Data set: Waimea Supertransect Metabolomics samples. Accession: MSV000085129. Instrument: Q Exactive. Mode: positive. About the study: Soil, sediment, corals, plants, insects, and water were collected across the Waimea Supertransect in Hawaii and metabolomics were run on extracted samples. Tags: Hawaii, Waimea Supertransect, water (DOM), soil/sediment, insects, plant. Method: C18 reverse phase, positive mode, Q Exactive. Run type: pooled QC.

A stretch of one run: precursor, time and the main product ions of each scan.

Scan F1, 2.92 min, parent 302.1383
mz=166.9456 int=8
mz=194.9406 int=37
mz=212.9511 int=10
mz=217.9563 int=19
mz=219.8980 int=5
mz=237.9082 int=25
mz=238.0860 int=100
mz=270.1122 int=97
mz=302.1384 int=34

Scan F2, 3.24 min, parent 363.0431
mz=90.9771 int=10
mz=180.0445 int=9
mz=208.0389 int=28
mz=226.0506 int=6
mz=317.0396 int=4
mz=335.0481 int=69
mz=353.0586 int=100
mz=363.0436 int=46

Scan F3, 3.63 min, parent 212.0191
mz=88.9531 int=100
mz=91.0550 int=5
mz=106.9638 int=9
mz=108.0447 int=5
mz=129.9789 int=21
mz=147.9891 int=23
mz=148.0185 int=4
mz=156.0113 int=14
mz=157.0220 int=7
mz=160.9017 int=4
mz=179.9981 int=8
mz=185.9744 int=12
mz=189.0039 int=14
mz=203.9853 int=6

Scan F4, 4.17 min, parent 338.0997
mz=94.9503 int=2
mz=136.8916 int=2
mz=165.1856 int=2
mz=186.9215 int=3
mz=214.9178 int=6
mz=232.9275 int=12
mz=320.0886 int=20
mz=338.0995 int=100

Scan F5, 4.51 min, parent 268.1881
mz=90.9771 int=24
mz=158.9640 int=7
mz=226.9548 int=3
mz=227.1249 int=33
mz=227.1453 int=4
mz=268.1880 int=100

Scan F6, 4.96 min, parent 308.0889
mz=75.0265 int=5
mz=174.8999 int=13
mz=184.8858 int=8
mz=192.9111 int=14
mz=202.8955 int=52
mz=220.9056 int=96
mz=225.9116 int=10
mz=243.9217 int=28
mz=261.7114 int=7
mz=290.1374 int=7
mz=308.0889 int=100

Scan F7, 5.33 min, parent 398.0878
mz=258.0800 int=2
mz=298.0748 int=22
mz=310.0758 int=2
mz=316.0853 int=53
mz=328.0857 int=6
mz=334.0958 int=7
mz=342.0654 int=3
mz=346.0964 int=3
mz=360.0742 int=4
mz=370.0595 int=13
mz=398.0908 int=100

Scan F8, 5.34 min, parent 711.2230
mz=298.0745 int=6
mz=316.0853 int=13
mz=370.0595 int=6
mz=398.0909 int=100
mz=416.1013 int=15

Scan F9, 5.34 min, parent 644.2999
mz=268.0964 int=100
mz=286.1070 int=31
mz=314.1382 int=26

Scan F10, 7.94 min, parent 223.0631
mz=96.9723 int=23
mz=112.9671 int=59
mz=140.9015 int=8
mz=140.9615 int=100
mz=158.9726 int=36
mz=205.0506 int=9
mz=209.0116 int=15
mz=223.0633 int=37

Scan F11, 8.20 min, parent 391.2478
mz=88.9696 int=7
mz=130.9796 int=13
mz=148.9903 int=100
mz=149.0233 int=56
mz=167.0008 int=68

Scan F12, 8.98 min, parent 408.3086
mz=81.0191 int=84
mz=94.0268 int=41
mz=95.0349 int=5
mz=108.0426 int=10
mz=122.0581 int=9
mz=136.0735 int=8
mz=150.0891 int=15
mz=159.1928 int=4
mz=164.1047 int=15
mz=178.1198 int=17
mz=192.1364 int=16
mz=199.1099 int=5
mz=206.1516 int=14
mz=221.1757 int=24
mz=236.1628 int=8
mz=248.1617 int=8
mz=250.1775 int=100
mz=266.1721 int=22
mz=309.2758 int=5
mz=406.2940 int=7

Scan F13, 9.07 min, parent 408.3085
mz=81.0191 int=84
mz=94.0270 int=28
mz=95.0349 int=5
mz=136.0730 int=10
mz=150.0893 int=15
mz=164.1054 int=11
mz=178.1205 int=15
mz=192.1356 int=15
mz=206.1520 int=17
mz=221.1753 int=18
mz=230.1524 int=5
mz=248.1615 int=5
mz=250.1773 int=100
mz=250.2009 int=7
mz=266.1722 int=26
mz=309.2170 int=6
mz=309.2615 int=8
mz=309.2941 int=6
mz=344.2208 int=5

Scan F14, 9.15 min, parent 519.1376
mz=91.0578 int=12
mz=92.8661 int=5
mz=102.0815 int=5
mz=149.0447 int=29
mz=167.0555 int=25
mz=221.0836 int=13
mz=239.0937 int=8
mz=281.0514 int=21
mz=283.0309 int=15
mz=299.0616 int=100
mz=344.9758 int=18
mz=359.0285 int=9
mz=415.0373 int=9

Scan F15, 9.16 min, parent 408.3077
mz=81.0191 int=84
mz=94.0268 int=37
mz=108.0425 int=8
mz=122.0579 int=8
mz=136.0733 int=12
mz=150.0894 int=17
mz=151.0980 int=4
mz=164.1048 int=21
mz=178.1201 int=21
mz=192.1350 int=17
mz=206.1520 int=16
mz=220.1681 int=4
mz=221.1750 int=25
mz=236.1623 int=6
mz=248.1632 int=6
mz=250.1775 int=100
mz=266.1719 int=20

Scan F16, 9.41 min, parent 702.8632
mz=90.9771 int=41
mz=158.9640 int=57
mz=226.9513 int=100
mz=294.9389 int=4
mz=362.9248 int=16

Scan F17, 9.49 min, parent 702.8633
mz=90.9771 int=42
mz=158.9641 int=54
mz=226.9513 int=100
mz=362.9266 int=16

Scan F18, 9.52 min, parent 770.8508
mz=90.9771 int=43
mz=158.9640 int=49
mz=226.9288 int=5
mz=226.9514 int=100
mz=362.9259 int=12
mz=430.9140 int=8

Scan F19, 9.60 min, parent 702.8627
mz=90.9771 int=45
mz=158.9640 int=55
mz=226.9513 int=100
mz=362.9261 int=15

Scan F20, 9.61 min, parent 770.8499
mz=90.9771 int=41
mz=158.9640 int=62
mz=226.9514 int=100
mz=362.9263 int=16
mz=430.9137 int=5

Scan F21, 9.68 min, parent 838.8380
mz=90.9772 int=40
mz=158.9641 int=59
mz=226.9514 int=100
mz=362.9256 int=20
mz=430.9135 int=14

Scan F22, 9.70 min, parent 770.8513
mz=90.9772 int=46
mz=158.9641 int=59
mz=226.9515 int=100
mz=362.9255 int=15
mz=430.9127 int=7

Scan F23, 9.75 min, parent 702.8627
mz=90.9771 int=45
mz=158.9641 int=59
mz=226.9514 int=100
mz=362.9261 int=17

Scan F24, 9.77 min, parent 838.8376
mz=90.9772 int=41
mz=158.9641 int=53
mz=226.9514 int=100
mz=362.9255 int=18
mz=430.9154 int=13

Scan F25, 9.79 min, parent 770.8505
mz=90.9771 int=40
mz=158.9641 int=61
mz=226.9513 int=100
mz=362.9266 int=16
mz=430.9141 int=7

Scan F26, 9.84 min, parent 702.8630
mz=90.9771 int=48
mz=158.9640 int=59
mz=226.9514 int=100
mz=362.9263 int=15

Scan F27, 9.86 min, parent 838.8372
mz=90.9771 int=44
mz=158.9639 int=61
mz=226.9513 int=100
mz=362.9259 int=21
mz=430.9145 int=13

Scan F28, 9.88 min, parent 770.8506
mz=90.9771 int=40
mz=158.9640 int=53
mz=226.9513 int=100
mz=362.9259 int=14
mz=430.9139 int=5

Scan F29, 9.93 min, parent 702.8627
mz=90.9771 int=47
mz=158.9641 int=63
mz=226.9514 int=100
mz=362.9260 int=17

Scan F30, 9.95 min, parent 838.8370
mz=90.9771 int=38
mz=158.9640 int=51
mz=226.9514 int=100
mz=362.9256 int=21
mz=430.9140 int=11

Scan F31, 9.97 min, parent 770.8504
mz=90.9771 int=45
mz=158.9640 int=57
mz=226.9513 int=100
mz=362.9268 int=14
mz=430.9135 int=5

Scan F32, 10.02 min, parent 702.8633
mz=90.9771 int=45
mz=158.9640 int=60
mz=226.9513 int=100
mz=362.9260 int=16

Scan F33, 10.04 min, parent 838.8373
mz=90.9771 int=40
mz=158.9640 int=57
mz=226.9513 int=100
mz=294.9386 int=4
mz=362.9259 int=23
mz=430.9137 int=13

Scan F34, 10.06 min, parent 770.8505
mz=90.9771 int=47
mz=158.9641 int=63
mz=226.9513 int=100
mz=362.9255 int=15
mz=430.9152 int=6

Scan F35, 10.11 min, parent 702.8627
mz=90.9771 int=45
mz=158.9640 int=61
mz=226.9514 int=100
mz=362.9257 int=12

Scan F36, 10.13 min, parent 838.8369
mz=90.9772 int=42
mz=158.9641 int=59
mz=226.9514 int=100
mz=294.9402 int=4
mz=362.9262 int=23
mz=430.9145 int=12

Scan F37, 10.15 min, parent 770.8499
mz=90.9771 int=44
mz=158.9641 int=52
mz=226.9513 int=100
mz=362.9261 int=15
mz=430.9124 int=5

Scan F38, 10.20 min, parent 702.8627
mz=90.9771 int=47
mz=158.9640 int=59
mz=226.9514 int=100
mz=362.9255 int=14

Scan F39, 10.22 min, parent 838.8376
mz=90.9771 int=41
mz=158.9641 int=59
mz=226.9512 int=100
mz=362.9260 int=19
mz=430.9149 int=14

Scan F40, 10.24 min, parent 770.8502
mz=90.9771 int=48
mz=158.9640 int=57
mz=226.9512 int=100
mz=362.9260 int=16
mz=430.9132 int=8

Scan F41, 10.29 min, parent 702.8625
mz=90.9771 int=42
mz=158.9640 int=57
mz=226.9514 int=100
mz=362.9261 int=16

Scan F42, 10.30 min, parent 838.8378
mz=90.9771 int=35
mz=158.9640 int=50
mz=226.9513 int=100
mz=362.9259 int=20
mz=430.9141 int=14

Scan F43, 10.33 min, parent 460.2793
mz=119.0857 int=41
mz=135.0803 int=9
mz=241.1093 int=19
mz=348.1591 int=100
mz=404.2215 int=98
mz=460.2850 int=11

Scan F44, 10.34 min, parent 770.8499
mz=90.9771 int=48
mz=158.9640 int=55
mz=226.9514 int=100
mz=362.9259 int=16
mz=430.9142 int=6

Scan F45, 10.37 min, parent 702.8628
mz=90.9771 int=43
mz=158.9640 int=59
mz=226.9513 int=100
mz=362.9259 int=14

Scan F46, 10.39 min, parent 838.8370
mz=90.9771 int=43
mz=158.9641 int=60
mz=226.9513 int=100
mz=362.9254 int=17
mz=430.9146 int=14

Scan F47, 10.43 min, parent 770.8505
mz=90.9771 int=40
mz=158.9640 int=51
mz=226.9514 int=100
mz=362.9265 int=12
mz=430.9157 int=5

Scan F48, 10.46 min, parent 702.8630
mz=90.9771 int=48
mz=158.9640 int=63
mz=226.9513 int=100
mz=294.9384 int=4
mz=362.9256 int=13

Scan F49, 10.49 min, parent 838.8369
mz=90.9771 int=37
mz=158.9641 int=52
mz=226.9513 int=100
mz=294.9394 int=4
mz=362.9254 int=20
mz=430.9142 int=13

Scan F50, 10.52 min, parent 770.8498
mz=90.9771 int=43
mz=158.9640 int=59
mz=226.9513 int=100
mz=362.9258 int=17
mz=430.9169 int=6

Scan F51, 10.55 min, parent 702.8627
mz=90.9771 int=47
mz=158.9641 int=61
mz=226.9513 int=100
mz=294.9394 int=4
mz=362.9261 int=16

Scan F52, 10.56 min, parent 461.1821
mz=95.0751 int=2
mz=104.0046 int=3
mz=119.0855 int=10
mz=120.0889 int=6
mz=120.9867 int=3
mz=123.1243 int=3
mz=135.0803 int=4
mz=225.0919 int=4
mz=236.9319 int=12
mz=259.0798 int=7
mz=341.0215 int=3
mz=349.0567 int=46
mz=390.6595 int=3
mz=461.1818 int=100

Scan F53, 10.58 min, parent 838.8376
mz=90.9771 int=38
mz=158.9640 int=56
mz=226.9514 int=100
mz=294.9385 int=4
mz=362.9254 int=16
mz=430.9122 int=14

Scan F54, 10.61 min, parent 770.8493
mz=90.9771 int=44
mz=158.9639 int=59
mz=226.9513 int=100
mz=362.9258 int=13
mz=430.9159 int=6

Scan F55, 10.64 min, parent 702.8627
mz=90.9771 int=47
mz=158.9640 int=58
mz=226.9513 int=100
mz=362.9260 int=15

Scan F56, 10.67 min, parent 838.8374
mz=90.9771 int=35
mz=158.9639 int=59
mz=226.9513 int=100
mz=362.9254 int=20
mz=430.9139 int=12

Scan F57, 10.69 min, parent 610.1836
mz=91.0578 int=37
mz=149.0448 int=18
mz=167.0553 int=15
mz=221.0842 int=25
mz=225.0428 int=5
mz=239.0946 int=38
mz=268.9778 int=14
mz=281.0509 int=11
mz=283.0303 int=4
mz=285.0094 int=62
mz=299.0613 int=39
mz=344.9759 int=7
mz=355.0695 int=100
mz=373.0799 int=7
mz=415.0367 int=5
mz=418.9945 int=10

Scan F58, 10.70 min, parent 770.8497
mz=90.9771 int=41
mz=158.9640 int=58
mz=226.9513 int=100
mz=294.9393 int=5
mz=362.9261 int=16
mz=430.9135 int=6

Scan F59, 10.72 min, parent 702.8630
mz=90.9771 int=47
mz=158.9640 int=61
mz=226.9513 int=100
mz=362.9265 int=14

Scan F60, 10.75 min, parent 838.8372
mz=90.9771 int=35
mz=158.9641 int=51
mz=226.9513 int=100
mz=362.9276 int=19
mz=430.9148 int=9

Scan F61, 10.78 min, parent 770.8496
mz=90.9771 int=45
mz=158.9640 int=58
mz=226.9513 int=100
mz=362.9256 int=18
mz=430.9135 int=6

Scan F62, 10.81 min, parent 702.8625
mz=90.9771 int=51
mz=158.9640 int=61
mz=226.9512 int=100
mz=362.9258 int=15

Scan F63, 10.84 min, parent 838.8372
mz=90.9771 int=42
mz=158.9640 int=63
mz=226.9512 int=100
mz=362.9254 int=18
mz=430.9117 int=10
